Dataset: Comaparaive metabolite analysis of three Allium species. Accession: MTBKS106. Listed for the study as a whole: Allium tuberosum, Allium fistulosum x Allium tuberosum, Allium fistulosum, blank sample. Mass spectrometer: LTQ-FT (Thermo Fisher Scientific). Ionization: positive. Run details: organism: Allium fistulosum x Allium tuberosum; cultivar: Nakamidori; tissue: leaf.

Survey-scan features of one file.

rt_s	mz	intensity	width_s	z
3069	740.498	6.3e4	21	-
3069	1084.491	5.0e4	20	1
3069	529.391	5.0e4	18	1
3069	732.441	4.0e4	29	1
3069	691.458	3.5e4	19	-
3069	709.456	3.5e4	15	1
3069	382.030	2.7e4	8	-
3069	374.706	2.1e4	20	-
3069	726.497	2.1e4	26	-
3069	608.271	1.5e4	23	-
3070	1317.683	1.7e4	24	-
3070	728.411	1.7e4	12	-
3074	378.029	4.6e4	26	-
3074	703.444	1.8e4	13	-
3074	810.438	1.7e4	21	-
3074	1086.331	1.7e4	26	-
3074	619.450	1.6e4	16	-
3075	601.428	6.3e4	16	1
3075	741.199	5.0e4	336	-
3075	600.415	1.8e4	13	-
3075	311.995	1.8e4	38	-
3077	618.424	4.6e4	24	-
3077	615.407	3.6e4	20	1
3077	743.438	2.2e4	15	-
3077	1001.293	1.7e4	61	-
3079	738.483	3.1e4	16	-
3079	371.102	2.8e4	18	-
3080	721.456	8.3e4	18	1
3080	964.258	2.0e4	117	-
3080	1120.139	1.9e4	22	-
3080	1329.740	1.8e4	10	1
3080	781.530	1.4e4	36	-
3082	945.206	2.2e4	11	-
3083	1390.853	3.6e4	43	-
3085	631.193	2.3e4	52	-
3085	538.142	2.0e4	16	-
3086	1388.839	3.1e4	38	-
3086	1123.719	2.8e4	9	-
3086	810.940	2.0e4	42	-
3088	1263.559	3.3e4	6	1
3088	1364.839	2.7e4	36	-
3088	609.240	2.5e4	20	-
3090	693.235	7.5e4	11	1
3090	677.260	6.1e4	11	-
3090	655.279	5.6e4	12	-
3090	810.374	2.1e4	36	-
3090	658.513	1.8e4	19	-
3091	668.179	3.5e4	222	-
3091	609.314	1.6e4	16	-
3093	556.175	6.8e4	256	-
3093	951.574	2.9e4	19	-
3093	541.283	1.6e4	16	-
3094	1366.853	4.8e4	34	1
3094	927.274	1.7e4	27	-
3096	595.157	1.8e4	17	-
3097	608.270	1.6e4	19	-
3099	610.275	8.0e4	298	-
3099	968.601	1.7e4	16	-
3099	687.186	1.5e4	17	-
3099	724.146	1.5e4	11	-
3099	540.605	1.4e4	8	3
3100	1368.860	1.9e4	33	-
3102	607.267	2.9e4	265	-
3102	811.405	2.7e4	25	-
3102	553.598	1.6e4	66	-
3103	309.998	4.5e4	54	-
3103	758.557	3.2e4	24	1
3103	371.102	3.1e4	31	-
3103	743.196	2.4e4	47	-
3103	952.577	1.9e4	8	-
3103	889.239	1.8e4	72	-
3103	556.183	1.6e4	24	-
3103	1095.244	1.6e4	12	-
3105	609.302	5.1e4	996	-
3105	378.029	5.0e4	17	-
3107	554.169	3.7e4	106	-
3107	526.433	1.6e4	6	-
3110	381.037	4.7e4	38	-
3110	382.030	3.2e4	57	-
3110	553.263	2.7e4	77	-
3110	1253.541	2.6e4	89	-
3110	963.257	2.5e4	77	-
3111	555.185	2.5e4	157	-
3111	379.044	1.5e4	13	-
3111	810.874	1.5e4	21	-
3113	554.169	4.2e4	88	1
3113	782.557	3.3e4	24	-
3113	815.218	2.6e4	32	-
3113	760.579	2.5e4	54	-
3113	810.388	2.2e4	16	-
3115	309.998	4.7e4	18	-
3115	575.108	4.0e4	105	-
3115	649.127	3.1e4	99	-
3115	611.159	1.8e4	8	-
3115	1139.731	1.6e4	28	-
3116	371.102	3.4e4	10	-
3116	1123.720	3.3e4	18	1
3116	609.240	2.1e4	27	-
3118	555.177	8.6e4	400	-
3118	1495.696	1.7e4	24	-
3118	463.132	1.6e4	27	-
3118	612.292	1.4e4	50	-
3119	718.229	3.3e4	104	-
3119	570.460	2.0e4	18	-
3119	891.237	1.4e4	13	-
3121	520.140	2.8e4	101	-
3121	810.438	2.3e4	82	-
3123	669.176	2.7e4	113	-
3123	852.253	2.7e4	121	-
3123	311.995	1.9e4	36	-
3124	568.194	6.1e4	136	-
3124	701.400	2.8e4	65	-
3124	556.165	1.7e4	91	-
3124	237.187	1.5e4	11	-
3124	890.238	1.4e4	15	-
3126	960.601	7.1e4	13	1
3126	768.566	2.1e4	27	-
3126	781.191	1.6e4	13	-
3126	758.589	1.4e4	16	-
3127	352.322	2.4e4	7	-
3127	374.304	1.8e4	13	-
3127	589.485	1.7e4	21	-
3129	777.237	6.4e4	158	-
3129	797.402	1.8e4	38	-
3134	611.289	6.9e4	248	-
3136	401.285	5.3e4	10	1
3136	419.295	2.9e4	7	-
3136	1003.251	2.4e4	55	-
3136	618.426	1.8e4	15	-
3136	702.230	1.8e4	64	-
3136	716.571	1.8e4	19	-
3136	812.424	1.6e4	55	-
3136	810.873	1.5e4	31	-
3137	739.356	3.7e4	89	-
3137	1139.697	2.8e4	73	-
3137	723.382	2.0e4	56	-
3137	280.249	1.4e4	32	-
3137	776.219	1.4e4	114	-
3139	871.186	3.9e4	78	-
3139	609.314	1.7e4	20	-
3139	237.188	1.5e4	21	-
3141	610.296	4.0e4	28	-
3141	1125.654	2.6e4	104	-
3141	758.556	1.8e4	29	-
3141	965.255	1.7e4	40	-
3143	824.556	4.6e4	21	1
3143	789.519	1.8e4	10	-
3143	1415.808	1.7e4	10	-
3144	829.512	4.2e4	19	1
3144	381.037	4.1e4	35	-
3144	813.376	2.4e4	81	-
3144	1077.270	2.2e4	23	-
3144	1075.313	1.7e4	61	-
3144	557.174	1.6e4	62	-
3146	1019.225	4.8e4	72	-
3146	1021.224	3.7e4	47	-
3146	945.206	3.4e4	87	-
3146	1096.243	2.3e4	76	-
3146	1254.544	1.7e4	89	-
3146	719.229	1.7e4	35	-
3146	887.395	1.7e4	26	-
3146	1103.710	1.5e4	19	-
3148	1079.271	1.7e4	40	-
3151	797.166	5.4e4	87	-
3153	1094.245	3.4e4	73	1
3153	872.187	3.2e4	67	1
3153	1089.330	2.3e4	74	-
3155	1124.651	7.6e4	104	-
3155	1020.226	4.2e4	75	-
3155	1004.252	1.9e4	66	-
3155	702.231	1.8e4	39	-
3155	311.995	1.6e4	33	-
3155	519.133	1.6e4	49	-
3155	740.358	1.5e4	41	-
3157	723.146	3.6e4	90	-
3157	1022.224	3.2e4	72	1
3157	1124.725	2.5e4	19	-
3157	799.163	2.1e4	52	-
3158	376.044	5.8e4	12	-
3158	999.564	1.5e4	14	-
3160	946.206	3.0e4	77	1
3160	798.167	2.5e4	95	-
3160	1005.249	1.6e4	41	-
3160	609.313	1.6e4	19	-
3164	1093.245	4.7e4	60	-
3164	619.439	3.5e4	14	-
3164	617.411	2.3e4	14	-
3164	620.443	2.3e4	12	-
3164	1167.266	1.5e4	28	1
3164	1120.139	1.4e4	9	-
3165	702.202	2.8e4	207	-
3165	1039.321	1.7e4	79	-
3165	615.407	1.5e4	23	-
3165	965.303	1.4e4	28	-
3165	716.217	1.4e4	85	-
3167	716.233	1.0e5	139	1
3167	790.252	5.9e4	101	1
3167	1123.720	4.1e4	30	-
3167	607.257	3.5e4	10	-
3167	371.102	3.4e4	53	-
3169	537.160	1.6e4	18	-
3170	864.272	5.7e4	94	-
3172	778.233	4.1e4	153	-
3172	724.145	1.6e4	77	-
3174	816.989	2.6e4	98	-
3176	1387.853	4.0e4	30	-
3176	817.528	2.4e4	30	-
3176	863.525	2.3e4	30	-
3176	849.626	2.2e4	28	1
3176	811.618	1.9e4	28	-
3176	941.289	1.5e4	21	-
3176	704.198	1.5e4	26	-
3178	704.213	6.1e4	211	-
3178	801.553	4.6e4	30	1
3178	938.292	3.9e4	88	-
3178	609.240	2.1e4	56	-
3178	617.505	1.7e4	23	-
3179	617.517	8.6e4	28	1
3179	822.541	5.9e4	18	1
3179	814.992	2.6e4	63	-
3179	805.514	2.4e4	14	-
3179	1199.704	2.3e4	33	2
3179	818.987	1.8e4	40	-
3179	409.261	1.7e4	18	-
3179	608.271	1.5e4	28	-
3179	1040.323	1.5e4	43	-
3179	704.226	1.4e4	65	-
3179	843.471	1.4e4	9	-
3181	1388.856	3.4e4	26	1
3181	827.496	3.3e4	16	-
3181	537.143	2.8e4	57	1
3181	836.557	1.8e4	28	-
3181	776.219	1.4e4	42	-
3183	779.571	5.5e4	25	1
3183	810.614	4.3e4	26	-
3183	798.545	2.0e4	23	2
3183	796.579	2.0e4	28	-
3183	779.233	1.7e4	74	-
3183	1154.608	1.6e4	14	-
3187	865.272	3.5e4	83	1
3187	1139.561	2.2e4	11	1
3187	1156.603	1.9e4	24	-
3188	643.212	4.0e4	106	1
3188	309.998	3.8e4	19	-
3188	1086.332	3.2e4	98	-
3188	1088.330	2.9e4	69	-
3188	939.292	2.8e4	82	-
3188	669.176	1.7e4	48	-
3190	1139.697	2.4e4	36	-
3190	719.229	1.4e4	46	-
3192	1124.759	1.4e4	88	-
3193	1103.712	1.6e4	64	-
3195	1111.134	1.8e4	13	-
3196	435.291	2.9e4	13	-
3198	602.431	7.8e4	11	1
3198	645.418	1.7e4	9	-
3200	565.406	7.6e4	14	1
3200	584.420	7.0e4	16	1
3200	583.407	2.0e4	14	1
3201	600.434	3.0e4	18	-
3201	1199.198	2.6e4	34	-
3201	649.413	2.3e4	16	1
3201	661.413	1.7e4	11	-
3204	408.254	3.9e4	16	-
3204	378.041	3.6e4	6	-
3204	1152.593	2.5e4	37	1
3206	847.610	3.3e4	31	-
3206	799.538	3.1e4	49	1
3206	794.565	2.5e4	38	1
3206	861.509	1.7e4	34	-
3206	1124.726	1.6e4	20	-
3208	808.599	7.9e4	36	-
3208	554.169	2.4e4	13	-
3208	815.511	2.3e4	23	1
3209	1385.838	6.7e4	21	1
3209	656.528	2.4e4	25	-
3209	777.539	1.8e4	26	1
3211	1132.748	4.5e4	18	1
3211	615.490	4.2e4	23	1
3211	408.254	4.1e4	23	2
3211	381.037	3.2e4	30	-
3211	861.626	2.3e4	29	-
3211	848.614	1.8e4	25	-
3211	1142.669	1.6e4	17	-
3211	380.038	1.5e4	21	-
3211	816.990	1.5e4	13	-
3211	814.993	1.4e4	10	-
3213	235.182	8.9e4	10	-
3213	796.529	6.1e4	20	2
3213	1198.697	2.3e4	17	-
3213	864.625	2.1e4	21	1
3214	378.040	3.4e4	8	-
3214	1184.807	2.0e4	17	2
3216	236.185	9.6e4	13	-
3216	809.603	3.6e4	34	-
3216	1154.590	2.4e4	38	-
3218	435.291	4.0e4	8	1
3218	309.998	3.2e4	23	-
3218	631.403	1.7e4	20	-
3219	661.414	2.9e4	16	-
3219	615.396	2.6e4	23	1
3219	649.413	2.6e4	20	-
3222	602.431	7.8e4	15	1
3222	565.407	7.1e4	16	1
3222	599.363	3.0e4	11	-
3222	583.407	2.9e4	13	-
3222	599.352	2.7e4	11	-
3222	584.410	1.9e4	18	-
3224	435.291	4.7e4	8	-
3224	565.397	1.7e4	15	-
3226	377.043	6.0e4	15	-
3226	583.427	1.7e4	11	-
3226	615.418	1.5e4	15	-
3231	617.434	2.0e4	23	-
3232	753.556	2.8e4	25	1
3232	1124.725	2.4e4	12	1
3234	1225.705	7.6e4	27	1
3234	784.530	1.4e4	26	2
3235	378.029	3.6e4	27	-
3237	770.582	6.2e4	25	-
3239	1087.332	3.4e4	71	-
3239	591.501	2.9e4	25	-
3239	1361.838	2.7e4	19	-
3239	655.379	1.8e4	27	-
3239	810.439	1.4e4	15	-
3241	640.409	2.4e4	34	-
3242	771.585	3.4e4	22	-
3242	784.599	2.2e4	25	-
3242	311.995	1.5e4	22	-
3244	1012.313	5.4e4	73	-
3244	1014.311	3.3e4	73	-
3244	1088.331	3.1e4	62	-
3244	775.538	2.4e4	22	-
3244	1187.200	1.7e4	22	-
3246	1000.295	3.8e4	76	-
3246	309.998	3.4e4	25	-
3248	924.276	4.9e4	73	-
3248	1094.246	3.2e4	66	-
3248	939.293	3.1e4	73	-
3248	1142.668	2.6e4	57	-
3248	816.989	2.5e4	21	-
3248	380.037	2.0e4	24	-
3248	607.267	1.8e4	85	-
3249	1013.313	4.6e4	73	-
3249	639.404	3.4e4	39	-
3249	814.992	2.2e4	41	-
3249	1075.315	2.0e4	50	-
3249	718.427	1.4e4	15	-
3251	850.257	7.0e4	76	-
3251	309.998	4.8e4	38	-
3251	378.029	4.5e4	17	-
3251	739.357	3.4e4	34	-
3251	1015.310	2.0e4	66	-
3251	282.276	1.8e4	12	-
3251	311.995	1.7e4	17	-
3253	871.186	4.3e4	61	1
3253	1019.225	4.2e4	59	1
3253	945.206	4.0e4	61	-
3253	1123.720	3.5e4	15	-
3253	1073.316	3.3e4	73	-
3253	723.382	2.0e4	38	-
3253	323.306	1.4e4	12	-
3253	891.284	1.4e4	26	-
3254	1124.651	7.2e4	74	-
3254	796.599	7.0e4	26	1
3254	1141.667	6.4e4	74	-
3254	998.296	5.3e4	79	1
3254	1095.244	3.4e4	34	1
3254	1003.252	2.6e4	27	-
3254	1200.207	2.4e4	21	-
3254	810.615	2.2e4	26	-
3254	798.166	1.9e4	59	-
3254	1005.250	1.8e4	26	-
3254	948.204	1.8e4	34	-
3254	1254.544	1.5e4	27	-
3256	778.233	3.5e4	73	-
3256	617.517	2.3e4	33	1
3256	1123.754	2.0e4	71	-
3256	1388.857	1.7e4	14	-
3256	1140.702	1.6e4	43	-
3258	235.182	9.2e4	22	-
3258	851.257	4.6e4	76	-
3258	925.277	3.9e4	74	1
3258	308.001	3.9e4	69	-
3258	1086.332	3.7e4	71	-
3258	791.252	2.9e4	73	-
3258	1124.725	2.5e4	21	1
3258	940.290	2.3e4	67	-
3258	793.448	1.5e4	24	-
3258	814.377	1.5e4	33	-
3259	864.273	6.4e4	73	1
3259	1093.245	4.5e4	59	-
3259	938.292	4.2e4	71	-
3259	946.206	3.0e4	56	1
3259	1039.322	2.0e4	38	-
3259	801.554	2.0e4	26	-
3259	1119.736	1.8e4	141	-
3259	850.236	1.5e4	43	1
3261	645.209	1.5e4	52	-
3261	779.571	1.5e4	27	-
